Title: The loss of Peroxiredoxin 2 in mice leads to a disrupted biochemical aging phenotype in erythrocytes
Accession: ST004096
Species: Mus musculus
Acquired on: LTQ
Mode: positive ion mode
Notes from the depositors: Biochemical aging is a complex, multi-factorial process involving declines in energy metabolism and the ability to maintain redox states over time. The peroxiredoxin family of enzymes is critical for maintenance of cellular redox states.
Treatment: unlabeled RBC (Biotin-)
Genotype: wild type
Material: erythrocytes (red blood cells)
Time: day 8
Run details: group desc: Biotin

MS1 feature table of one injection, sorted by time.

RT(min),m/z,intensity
1.87,247.1,5.7e4
1.87,367.2,1.2e4
1.88,411.6,2.5e4
1.88,475.2,1.3e4
1.90,419.2,2.5e4
1.90,225.1,2.2e4
1.91,394.5,5.9e4
1.91,119.1,1.8e4
1.91,469.1,1.3e4
1.92,411.9,1.3e4
1.93,329.3,1.2e4
1.94,160.1,2.2e4
1.95,217.1,5.7e4
1.96,436.1,4.7e4
1.97,195.1,7.7e4
1.97,194.4,3.4e4
1.97,218.1,1.8e4
1.97,240.1,1.6e4
1.97,278.4,1.5e4
1.98,410.8,2.1e4
1.98,245.1,1.9e4
1.98,531.2,1.3e4
1.99,231.1,6.7e4
1.99,184.1,2.9e4
2.00,121.1,5.5e4
2.02,276.2,3.9e4
2.02,316.2,3.6e4
2.02,354.2,1.1e4
2.03,256.1,2.9e4
2.03,473.2,1.4e4
2.03,527.2,1.2e4
2.04,409.1,2.8e4
2.04,242.1,3.7e4
2.04,412.5,1.1e4
2.06,445.1,2.9e4
2.06,410.3,1.5e4
2.07,154.2,1.3e4
2.08,225.1,4.2e4
2.08,293.2,1.3e4
2.09,194.1,2.4e4
